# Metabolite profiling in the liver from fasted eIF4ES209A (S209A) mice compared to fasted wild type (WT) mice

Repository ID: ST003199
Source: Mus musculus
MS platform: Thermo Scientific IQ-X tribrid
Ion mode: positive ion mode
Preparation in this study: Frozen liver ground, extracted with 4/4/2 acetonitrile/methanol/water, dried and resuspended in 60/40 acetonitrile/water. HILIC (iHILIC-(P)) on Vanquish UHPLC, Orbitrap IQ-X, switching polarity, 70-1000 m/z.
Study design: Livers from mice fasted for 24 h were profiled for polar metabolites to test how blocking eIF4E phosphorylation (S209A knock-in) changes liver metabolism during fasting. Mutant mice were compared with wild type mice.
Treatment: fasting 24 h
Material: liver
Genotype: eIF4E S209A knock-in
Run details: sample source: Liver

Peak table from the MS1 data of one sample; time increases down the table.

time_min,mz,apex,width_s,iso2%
2.59,282.120,8.3e4,12,-
2.59,177.066,3.8e4,9,-
2.61,305.161,1.8e5,14,-
2.61,183.077,5.0e4,9,-
2.64,102.055,1.1e5,9,-
2.64,206.048,7.6e4,11,-
2.64,100.022,4.9e4,9,-
2.64,148.097,4.4e4,13,-
2.64,251.106,3.6e4,22,-
2.64,234.134,2.6e4,8,-
2.66,150.055,3.9e5,9,-
2.66,169.134,1.3e5,158,-
2.66,294.145,1.1e5,11,-
2.66,201.124,8.0e4,11,-
2.66,430.222,5.3e4,9,-
2.66,303.145,4.4e4,22,-
2.66,402.286,3.0e4,8,-
2.66,316.187,2.9e4,11,-
2.66,209.154,2.7e4,25,-
2.66,212.111,2.6e4,14,-
2.66,233.113,2.4e4,11,-
2.69,167.093,3.1e5,9,-
2.69,221.096,1.7e5,8,-
2.69,154.098,1.2e5,9,-
2.69,235.119,8.2e4,9,-
2.69,167.082,5.4e4,75,-
2.69,124.039,5.1e4,11,-
2.69,127.087,5.0e4,111,-
2.69,578.318,3.2e4,6,-
2.69,224.059,3.1e4,9,-
2.69,302.233,3.1e4,8,-
2.69,247.152,2.7e4,9,-
2.72,236.095,1.7e5,13,-
2.72,322.107,1.2e5,9,-
2.72,231.142,1.2e5,30,-
2.72,209.102,8.3e4,9,-
2.72,232.129,7.6e4,11,-
2.72,320.128,7.5e4,9,-
2.72,302.150,7.2e4,22,-
2.72,263.103,6.8e4,8,-
